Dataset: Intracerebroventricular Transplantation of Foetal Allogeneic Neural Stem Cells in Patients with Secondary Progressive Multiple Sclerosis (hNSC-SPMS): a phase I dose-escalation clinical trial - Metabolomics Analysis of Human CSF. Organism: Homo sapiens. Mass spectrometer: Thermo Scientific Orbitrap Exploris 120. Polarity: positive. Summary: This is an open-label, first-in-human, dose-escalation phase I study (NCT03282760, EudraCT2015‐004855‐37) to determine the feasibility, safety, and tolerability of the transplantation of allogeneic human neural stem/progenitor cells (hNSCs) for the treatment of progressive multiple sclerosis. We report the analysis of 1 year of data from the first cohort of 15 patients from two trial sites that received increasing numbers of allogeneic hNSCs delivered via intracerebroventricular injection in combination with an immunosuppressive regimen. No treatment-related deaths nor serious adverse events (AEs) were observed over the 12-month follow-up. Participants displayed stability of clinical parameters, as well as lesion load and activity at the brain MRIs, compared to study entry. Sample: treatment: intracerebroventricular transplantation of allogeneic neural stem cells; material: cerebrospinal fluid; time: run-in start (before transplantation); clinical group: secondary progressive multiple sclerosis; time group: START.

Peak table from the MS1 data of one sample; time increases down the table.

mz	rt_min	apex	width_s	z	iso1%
96.9610	3.85	1.8e5	2	-	-
138.9801	3.85	1.4e5	4	-	-
166.0041	3.85	1.2e5	2	-	-
147.9837	3.85	1.1e5	4	-	-
87.5096	3.85	9.7e4	2	-	-
193.5041	3.85	2.0e5	4	-	-
649.1247	3.85	1.4e5	3	-	-
259.5286	3.85	1.2e5	2	-	-
279.9003	3.85	1.2e5	3	-	-
259.8942	3.85	8.8e4	2	-	-
138.4800	3.86	4.5e5	3	-	-
150.9958	3.86	2.6e5	6	-	-
297.0373	3.86	2.0e5	4	-	-
112.0237	3.86	1.4e5	2	-	-
125.9643	3.86	3.2e5	5	-	-
132.0037	3.86	3.0e5	9	-	-
247.4678	3.86	1.9e5	5	-	-
281.2475	3.86	1.4e5	2	-	-
113.0295	3.86	1.2e5	2	-	-
341.9238	3.86	1.0e5	2	-	-
247.9434	3.86	9.6e4	3	-	-
301.0537	3.86	6.8e4	2	-	-
107.0199	3.87	3.6e5	3	-	-
203.0810	3.87	2.6e5	4	-	-
249.9572	3.87	1.6e5	3	-	-
165.9941	3.87	1.2e5	2	-	-
150.0142	3.87	2.9e5	14	-	-
110.0089	3.87	2.1e5	2	-	-
282.2791	3.87	9.7e4	2	-	-
98.0141	3.88	5.4e5	1	-	-
191.0012	3.88	3.0e5	4	-	-
193.9891	3.88	2.2e5	5	-	-
369.3516	3.88	1.1e5	5	-	-
119.5174	3.88	1.1e5	2	-	-
101.0118	3.88	1.1e5	2	-	-
133.9747	3.88	9.1e4	5	-	-
954.9050	3.88	1.7e5	1	-	-
70.0126	3.88	1.2e5	4	-	-
299.0794	3.88	1.0e5	3	-	-
173.0301	3.89	4.8e5	11	-	-
890.5799	3.89	2.2e5	6	-	-
320.8835	3.89	1.3e5	2	-	-
785.8091	3.89	1.3e5	3	-	-
891.7129	3.89	4.8e5	2	-	-
318.8867	3.89	3.5e5	4	-	-
834.7945	3.89	2.4e5	2	-	-
890.3130	3.89	1.8e5	4	-	-
955.6935	3.89	1.6e5	2	-	-
213.9829	3.89	1.1e5	5	-	-
115.5221	3.89	1.1e5	5	-	-
174.9534	3.90	5.1e5	3	-	-
891.6468	3.90	4.0e5	3	-	-
891.5126	3.90	3.4e5	2	3	88
954.0497	3.90	2.3e5	4	-	-
890.3803	3.90	2.0e5	2	3	116
786.8642	3.90	1.8e5	4	-	-
786.7469	3.90	1.7e5	4	-	-
829.4186	3.90	1.4e5	2	-	-
887.5102	3.90	1.3e5	1	-	-
835.7939	3.90	3.4e5	2	-	-
836.0436	3.90	3.3e5	3	-	-
891.5799	3.90	2.7e5	6	-	-
891.4464	3.90	2.7e5	4	3	143
955.0488	3.90	2.4e5	5	-	-
835.7317	3.90	2.3e5	2	-	-
953.9764	3.90	2.2e5	4	-	-
95.0440	3.90	2.1e5	5	-	-
131.9299	3.90	2.1e5	3	-	-
785.9827	3.90	1.4e5	3	-	-
238.4626	3.90	7.4e4	2	-	-
835.9176	3.91	4.1e5	2	-	-
954.1201	3.91	3.3e5	2	-	-
835.8567	3.91	3.0e5	4	-	-
282.9104	3.91	2.8e5	5	-	-
834.9823	3.91	2.7e5	2	1	84
955.1914	3.91	2.3e5	3	-	-
955.2632	3.91	2.2e5	3	-	-
786.8074	3.91	2.0e5	2	-	-
890.5130	3.91	3.9e5	3	-	-
786.6882	3.91	1.6e5	3	-	-
836.1062	3.91	1.1e5	2	-	-
955.3358	3.92	5.0e5	2	-	-
955.4068	3.92	2.4e5	2	-	-
954.3350	3.92	1.4e5	3	-	-
891.3794	3.92	2.5e5	5	-	-
891.2451	3.92	1.2e5	2	-	-
834.7299	3.92	1.0e5	3	-	-
137.0375	3.92	9.4e4	5	-	-
743.0945	3.92	8.6e4	2	-	-
786.9831	3.93	1.3e5	4	-	-
836.1728	3.93	1.7e5	3	-	-
834.9167	3.93	1.3e5	2	-	-
241.8839	3.93	1.3e5	4	-	-
121.9580	3.93	8.2e4	7	-	-
610.1846	3.93	8.0e4	11	-	-
890.4467	3.94	2.3e5	5	-	-
890.6469	3.94	1.5e5	2	-	-
271.9166	3.94	7.6e4	1	-	-
836.1057	3.94	1.5e5	4	-	-
954.9043	3.94	1.4e5	2	-	-
